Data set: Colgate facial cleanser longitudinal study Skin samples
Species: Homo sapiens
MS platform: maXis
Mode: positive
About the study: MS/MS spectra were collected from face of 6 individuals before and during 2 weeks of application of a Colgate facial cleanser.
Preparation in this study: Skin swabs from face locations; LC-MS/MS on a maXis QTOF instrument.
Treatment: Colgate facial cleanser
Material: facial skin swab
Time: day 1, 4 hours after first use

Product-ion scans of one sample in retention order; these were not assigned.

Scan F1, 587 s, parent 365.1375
89.060 242
101.059 424
111.044 237
115.077 242
163.111 260
181.124 479
195.120 205
322.131 242
322.250 224
347.180 164
363.212 187
363.248 287
365.143 999

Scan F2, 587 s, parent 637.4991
116.116 934
124.085 908
139.076 234
163.148 467
227.250 623
241.227 545
245.152 532
269.180 675
293.133 324
315.238 999
323.154 999
347.205 467
357.135 713
365.143 648
368.182 597
378.413 623
407.298 636
466.299 454
467.292 688
559.428 675
616.590 389
617.577 739
620.634 402
633.163 298
634.501 480
634.547 285
634.584 597
635.410 441

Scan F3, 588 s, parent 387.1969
162.101 662
167.117 945
236.977 284
329.004 716
350.230 689
385.180 594
385.258 999
385.291 203
385.326 797

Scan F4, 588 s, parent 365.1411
88.044 360
95.059 964
97.063 767
124.089 592
124.161 186
184.061 395
211.114 407
215.123 836
261.153 569
307.196 267
363.173 441
363.209 546
363.240 999

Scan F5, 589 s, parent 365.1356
87.046 999
165.129 790
174.107 597
191.184 999
220.005 656
259.206 686
346.280 999

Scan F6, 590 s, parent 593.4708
89.062 65
115.110 90
139.149 50
175.128 55
203.132 43
213.144 46
251.117 40
279.238 44
286.005 49
291.205 30
310.070 36
310.309 49
311.015 33
313.253 46
314.186 47
327.337 50
335.138 66
412.363 27
446.317 48
467.337 40
511.301 51
541.309 70
557.477 71
575.364 40
576.598 75
590.544 39
591.332 39
591.463 38
591.492 46
593.475 999

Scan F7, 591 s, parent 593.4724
175.132 92
203.138 72
214.182 21
217.174 48
221.001 52
227.163 58
251.134 26
255.112 61
259.993 52
261.180 41
300.061 51
301.098 37
303.244 16
305.102 53
310.312 220
311.274 34
317.173 76
323.251 54
327.337 84
335.151 52
337.089 51
337.203 59
343.710 18
364.310 58
382.108 44
457.433 27
459.254 43
474.272 57
497.032 24
586.263 19
590.382 22
590.840 15
591.353 54
591.501 36
591.530 22
593.477 999

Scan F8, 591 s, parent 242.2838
135.116 728
211.141 956
223.204 999

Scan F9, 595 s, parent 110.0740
100.950 89
110.070 999

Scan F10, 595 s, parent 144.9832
103.957 100
121.965 909
122.962 16
123.966 16
131.961 76
132.031 24
135.971 24
144.981 999

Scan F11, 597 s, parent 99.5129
87.005 208
92.948 349
97.010 999
98.003 306

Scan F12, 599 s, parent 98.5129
81.940 107
87.005 999
87.093 87
88.004 349
88.028 34
89.946 187
90.947 87
92.945 225
96.002 187
97.011 257

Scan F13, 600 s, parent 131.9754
86.101 404
88.007 138
90.909 174
107.948 168
107.979 123
109.037 149
113.964 528
119.981 42
121.966 311
131.975 999

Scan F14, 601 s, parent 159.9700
97.970 179
113.963 426
114.970 110
115.974 168
116.974 97
128.934 73
128.987 63
131.975 104
133.993 43
141.967 33
146.955 40
147.973 65
148.976 53
159.972 999

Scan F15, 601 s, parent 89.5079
81.934 78
86.961 50
87.006 999
87.059 22
87.086 27
